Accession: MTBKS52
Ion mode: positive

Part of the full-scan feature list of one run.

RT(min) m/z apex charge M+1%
5.99 113.964 5.2e1 - -
5.99 186.960 5.1e1 - -
6.01 141.960 7.2e1 - -
6.02 113.965 6.6e1 - -
6.03 128.953 5.9e1 - -
6.13 186.962 5.4e1 - -
6.14 141.963 5.0e1 - -
6.15 130.968 7.0e1 - -
6.20 186.962 5.0e1 - -
6.26 186.957 5.1e1 - -
6.29 141.962 5.5e1 - -
6.38 761.230 5.5e2 1 43
6.38 801.223 5.2e1 - -
6.38 557.167 2.7e2 1 33
6.38 796.268 9.7e1 - -
6.42 873.180 5.5e1 - -
6.58 141.959 5.0e1 - -
6.60 186.958 5.6e1 - -
6.75 128.956 5.4e1 - -
6.79 186.959 6.1e1 - -
6.88 141.963 5.8e1 - -
6.95 141.961 6.3e1 - -
6.97 158.963 1.6e2 - -
6.98 128.954 6.5e1 - -
7.04 130.968 7.1e1 - -
7.05 331.083 1.4e2 1 21
7.09 527.157 6.9e1 - -
7.12 293.212 1.1e2 - -
7.13 275.204 1.7e2 1 25
7.13 364.137 1.0e2 - -
7.13 195.139 5.0e1 - -
7.13 710.375 4.2e1 - -
7.14 275.199 1.8e2 1 22
7.14 266.065 3.8e1 - -
7.22 130.966 6.7e1 - -
7.26 527.165 4.2e1 - -
7.28 141.962 5.9e1 - -
7.31 130.970 6.5e1 - -
7.32 158.962 1.6e2 - -
7.34 113.966 6.9e1 - -
7.34 128.952 6.7e1 - -
7.46 128.954 5.6e1 - -
7.51 186.959 5.1e1 - -
7.53 307.090 4.3e1 - -
7.54 295.228 8.2e1 1 21
7.56 277.221 5.2e1 - -
7.56 186.957 5.1e1 - -
7.57 277.216 6.2e1 - -
7.57 141.959 5.2e1 - -
7.57 195.139 5.0e1 - -
7.65 179.143 1.8e2 - -
7.65 279.094 8.4e1 1 23
7.65 483.233 3.8e1 - -
7.66 161.134 1.4e2 1 13
7.66 238.067 8.4e1 - -
7.66 482.241 8.2e1 - -
7.66 269.087 6.8e1 - -
7.66 141.963 5.4e1 - -
7.66 197.154 5.4e1 - -
7.66 271.086 5.0e1 - -
7.67 161.131 1.3e2 1 14
7.80 141.961 5.7e1 - -
7.81 158.963 1.5e2 1 11
7.81 186.961 5.9e1 - -
7.82 186.958 6.9e1 - -
7.89 549.313 8.1e1 1 38
7.91 638.238 3.8e1 - -
7.95 130.968 7.0e1 - -
7.97 186.956 5.7e1 - -
8.00 141.963 7.4e1 - -
8.01 128.953 6.5e1 - -
8.07 113.965 8.0e1 - -
8.07 110.019 3.9e1 - -
8.10 130.968 6.6e1 - -
8.14 158.963 1.7e2 - -
8.16 186.958 6.4e1 - -
8.34 130.968 7.4e1 - -
8.40 128.955 5.6e1 - -
8.51 128.953 6.2e1 - -
8.52 186.959 7.1e1 - -
8.80 141.961 7.3e1 - -
8.84 186.960 6.4e1 - -
9.00 474.248 5.2e1 - -
9.01 105.072 6.4e1 - -
9.01 121.067 4.6e1 - -
9.02 387.182 4.6e2 1 28
9.02 409.164 6.6e1 - -
9.02 432.240 5.7e1 - -
9.03 466.221 6.5e1 1 41
9.04 130.968 6.1e1 - -
9.16 105.069 4.8e1 - -
9.23 418.222 8.7e1 - -
9.26 432.235 4.9e1 - -
9.33 141.962 6.9e1 - -
9.35 186.960 6.7e1 - -
9.47 186.961 5.8e1 - -
9.50 128.953 5.9e1 - -
9.66 186.957 6.5e1 - -
9.72 110.019 4.1e1 - -
9.72 113.965 6.5e1 - -
9.86 141.961 7.0e1 - -
9.88 128.953 5.5e1 - -
9.93 186.961 6.4e1 - -
10.09 186.958 5.4e1 - -
10.17 353.268 7.2e1 - -
10.18 186.958 5.5e1 - -
10.18 128.954 5.2e1 - -
10.34 141.962 7.7e1 - -
10.35 130.968 4.7e1 - -
10.38 519.325 4.2e1 - -
10.44 353.268 1.1e2 - -
10.46 730.285 5.4e1 - -
10.48 112.015 6.9e1 - -
10.53 730.296 3.8e1 - -
10.54 353.276 7.3e1 - -
10.54 476.282 6.4e1 - -
10.58 518.327 2.2e2 - -
10.59 186.963 5.2e1 - -
10.60 141.961 6.8e1 - -
10.71 158.963 1.1e2 - -
10.72 128.953 4.4e1 - -
10.79 186.961 5.2e1 - -
10.87 277.218 6.5e1 - -
10.91 186.964 4.8e1 - -
10.93 130.970 4.0e1 - -
10.93 158.963 9.7e1 - -
10.94 141.961 7.4e1 - -
10.97 333.245 7.2e1 - -
11.06 130.969 4.1e1 - -
11.09 186.957 4.2e1 - -
11.10 139.987 4.6e1 - -
11.13 521.343 7.4e1 - -
11.22 141.964 6.6e1 - -
11.26 184.985 3.7e1 - -
11.30 333.248 7.5e1 - -
11.31 333.243 6.4e1 - -
11.34 478.294 1.3e2 1 20
11.40 520.341 3.5e2 - -
11.40 579.280 4.1e1 - -
11.43 186.958 4.5e1 - -
11.45 139.990 4.2e1 - -
11.48 579.288 4.2e1 - -
11.48 353.274 4.3e1 - -
11.51 186.969 4.3e1 - -
11.52 141.963 6.5e1 - -
11.53 112.018 9.2e1 - -
11.59 139.989 4.6e1 - -
11.59 186.964 4.1e1 - -
11.59 100.509 4.6e1 - -
11.63 478.300 5.2e1 - -
11.67 186.958 4.4e1 - -
11.75 186.962 4.9e1 - -
11.83 139.985 4.3e1 - -
11.91 484.382 4.7e1 1 35
11.91 158.962 7.6e1 - -
11.92 111.523 4.1e1 - -
11.93 440.361 4.8e1 - -
11.93 184.991 3.9e1 - -
11.94 396.337 3.9e1 - -
11.95 401.288 6.5e1 1 25
11.95 379.307 4.3e1 - -
11.97 141.965 5.9e1 - -
11.97 366.327 5.6e1 - -
11.97 335.274 7.3e1 - -
12.03 357.261 4.5e1 - -
12.04 141.961 5.8e1 - -
12.04 184.986 3.9e1 - -
12.06 496.343 1.0e2 - -
12.08 139.989 5.6e1 - -
12.12 496.339 9.1e1 1 25
12.13 143.963 3.9e1 - -
12.14 158.965 6.5e1 - -
12.17 357.264 4.2e1 - -
12.19 184.990 3.8e1 - -
12.29 141.958 5.3e1 - -
12.35 139.988 5.2e1 - -
12.37 110.019 5.2e1 - -
12.40 186.965 3.9e1 - -
12.45 141.961 6.2e1 - -
12.47 184.987 5.5e1 - -
12.53 143.964 4.5e1 - -
12.54 113.966 4.2e1 - -
12.55 143.961 4.6e1 - -
12.55 340.366 3.8e1 - -
12.57 139.991 5.9e1 - -
12.63 184.984 5.2e1 - -
12.68 182.972 4.4e1 - -
12.69 186.967 4.1e1 - -
12.82 158.965 5.3e1 - -
12.84 110.020 4.1e1 - -
12.85 111.520 4.9e1 - -
12.87 184.989 5.3e1 - -
12.87 143.963 4.5e1 - -
12.87 182.973 4.4e1 - -
12.95 141.964 7.7e1 - -
12.99 140.998 4.0e1 - -
13.02 111.522 5.2e1 - -
13.04 158.961 3.9e1 - -
13.06 141.961 4.8e1 - -
13.10 143.961 4.8e1 - -
13.20 184.990 4.7e1 - -
13.25 158.964 3.9e1 - -
13.30 465.266 4.9e1 - -
13.33 140.995 4.1e1 - -
13.34 311.260 1.1e2 - -
13.34 243.892 4.5e1 - -
13.36 465.260 5.1e1 - -
13.37 311.263 9.4e1 - -
13.41 465.267 4.2e1 - -
13.46 184.987 6.2e1 - -
13.46 143.962 6.2e1 - -
13.51 184.986 7.1e1 - -
13.52 311.261 7.3e1 - -
13.57 311.258 7.6e1 - -
13.60 184.989 6.9e1 - -
13.62 311.264 8.3e1 - -
13.63 182.969 3.9e1 - -
13.72 140.997 4.4e1 - -
13.81 111.521 5.6e1 - -
13.82 141.959 4.4e1 - -
13.84 243.887 4.9e1 - -
13.84 186.979 4.4e1 - -
13.85 182.967 4.8e1 - -
13.89 143.964 6.5e1 - -
13.92 243.894 4.2e1 - -
13.93 139.990 8.5e1 - -
13.94 141.962 3.9e1 - -
13.99 243.889 4.9e1 - -
14.00 143.961 6.8e1 - -
14.01 182.965 4.4e1 - -
14.02 140.998 4.3e1 - -
14.03 445.122 7.6e1 - -
14.04 485.114 5.7e1 - -
14.04 446.128 4.0e1 - -
14.04 371.101 3.9e1 - -
14.05 494.176 4.6e1 - -
14.05 141.963 4.3e1 - -
14.15 182.968 5.2e1 - -
14.17 140.999 5.5e1 - -
14.21 447.254 7.0e1 1 30
14.21 243.889 5.5e1 - -
14.22 465.263 7.3e1 - -
14.27 447.259 5.9e1 - -
14.31 465.263 6.8e1 - -
14.31 141.990 4.1e1 - -
14.33 140.999 4.6e1 - -
14.34 447.255 5.5e1 - -
14.34 140.995 5.0e1 - -
14.45 182.966 5.3e1 - -
14.46 184.988 8.4e1 - -
14.46 447.250 5.3e1 - -
14.49 243.888 5.3e1 - -
14.53 447.258 5.3e1 - -
14.65 637.306 1.1e2 - -
14.65 465.261 6.1e1 - -
14.67 447.256 5.0e1 - -
14.68 637.315 1.1e2 1 45
14.71 182.966 5.2e1 - -
14.72 284.911 3.9e1 1 18
14.73 284.918 3.8e1 - -
14.76 465.266 6.1e1 - -
14.79 182.969 4.6e1 - -
14.80 186.978 3.9e1 - -
14.87 141.000 5.9e1 - -
14.89 112.520 5.1e1 - -
14.93 223.993 5.5e1 - -
14.96 182.965 7.1e1 - -
14.99 245.884 4.8e1 - -
15.01 140.996 7.8e1 - -
15.01 223.992 6.2e1 - -
15.01 145.960 5.0e1 - -
15.03 184.989 1.2e2 - -
15.04 144.984 5.4e1 - -
15.08 182.965 9.7e1 - -
15.09 186.983 6.0e1 - -
15.09 143.963 1.1e2 - -
15.10 111.016 8.1e2 - -
15.10 141.984 1.1e2 - -
15.10 142.992 3.8e1 - -
15.14 139.990 2.0e2 - -
15.14 184.987 1.2e2 - -
15.14 243.888 1.1e2 - -
15.14 144.987 5.1e1 - -
15.15 245.885 4.9e1 - -
15.15 110.020 4.1e1 - -
15.15 453.782 4.1e1 - -
15.16 111.523 1.5e2 - -
15.17 145.957 4.2e1 - -
15.17 101.011 4.0e1 - -
15.18 184.990 1.2e2 - -
15.19 100.510 2.4e2 - -
15.19 101.071 5.6e1 - -
15.19 165.994 4.9e1 - -
15.20 186.983 6.4e1 - -
15.20 112.017 4.6e2 - -
15.20 112.519 9.1e1 - -
15.20 145.960 4.8e1 - -
15.21 115.968 5.3e1 - -
15.26 113.018 1.0e2 - -
15.27 101.509 4.3e1 - -
15.28 100.014 7.0e1 - -
15.29 355.072 6.2e1 - -
15.29 186.982 5.6e1 - -
15.30 519.143 2.0e2 1 54
15.30 557.172 4.4e1 - -
15.31 559.133 7.9e2 1 49
15.31 371.103 6.4e2 1 38
15.31 554.180 2.7e2 1 47
15.31 568.194 2.7e2 1 54
15.31 582.207 1.5e2 1 53
15.31 537.155 9.1e1 - -
15.31 503.105 5.8e1 - -
15.31 223.070 4.6e1 - -
15.31 538.148 4.1e1 - -
15.36 140.997 8.3e1 - -
15.37 338.349 3.8e1 - -
15.40 284.915 5.5e1 - -
15.40 165.993 4.5e1 - -
15.41 223.994 6.2e1 - -
15.41 566.574 3.9e1 - -
15.42 101.012 4.1e1 - -
15.45 141.984 1.0e2 - -
15.46 552.547 4.1e1 - -
15.48 101.073 6.5e1 - -
15.48 245.881 4.1e1 - -
15.50 144.984 5.7e1 - -
15.53 284.913 4.0e1 - -
15.54 140.998 6.6e1 - -
15.55 115.967 4.1e1 - -
15.59 243.887 9.2e1 - -
15.59 552.552 4.0e1 - -
15.59 406.332 5.3e1 1 35
15.59 384.357 4.8e1 - -
15.61 182.964 7.6e1 - -
15.65 406.339 7.2e1 - -
15.65 384.349 5.9e1 - -
15.66 186.981 4.3e1 - -
15.67 338.346 1.8e2 1 23
15.68 182.967 8.4e1 - -
15.68 634.629 3.7e1 - -
15.69 223.993 5.7e1 - -
15.69 620.608 3.9e1 - -
15.70 245.886 3.9e1 - -
15.71 538.531 4.0e1 - -
15.72 763.440 5.4e1 - -
15.72 758.497 4.2e1 1 51
15.75 576.558 3.9e1 - -
15.76 592.582 4.4e1 - -
15.76 580.579 3.8e1 - -
15.77 536.517 3.7e1 - -
15.78 395.228 6.3e1 - -
15.78 550.537 4.1e1 - -
15.79 143.960 6.1e1 - -
15.79 395.221 5.1e1 - -
15.80 562.537 3.9e1 - -
15.81 182.965 5.3e1 - -
15.82 184.986 7.5e1 - -
15.83 620.620 3.8e1 - -
15.85 243.889 6.5e1 - -
15.85 580.592 4.2e1 - -
15.88 338.350 7.2e1 - -
15.89 143.963 6.7e1 - -
15.90 576.558 3.8e1 - -
15.91 554.574 3.9e1 - -
15.92 182.969 4.9e1 - -
15.94 592.588 4.6e1 - -
15.95 284.298 9.6e1 - -
15.96 578.563 5.0e1 - -
15.97 580.584 5.2e1 - -
15.97 608.614 4.7e1 - -
16.02 310.313 4.2e2 1 21
16.02 566.574 3.9e1 - -
16.02 140.999 4.1e1 - -
16.03 141.980 4.4e1 - -
16.05 578.575 3.9e1 - -
16.06 606.596 4.2e1 - -
16.12 182.969 4.8e1 - -
16.13 184.991 5.4e1 - -
16.13 578.569 4.1e1 - -
16.14 568.590 3.8e1 - -
16.15 338.345 6.9e1 - -
16.15 552.549 4.3e1 - -
16.18 336.332 1.2e2 1 28
16.18 243.885 3.9e1 1 24
16.19 592.581 3.8e1 - -
16.24 243.889 4.5e1 - -
16.24 657.236 6.0e1 - -
16.24 578.559 4.0e1 - -
16.25 633.154 9.7e2 1 56
16.25 628.201 5.1e2 1 62
16.25 642.214 2.4e2 1 56
16.25 371.105 1.4e2 - -
16.25 445.126 6.0e1 - -
16.25 223.069 5.6e1 - -
16.25 649.130 5.3e1 - -
16.25 373.107 4.9e1 - -
16.25 632.197 4.0e1 - -
16.25 611.175 3.8e1 - -
16.26 593.161 3.8e1 - -
16.28 606.590 4.1e1 - -
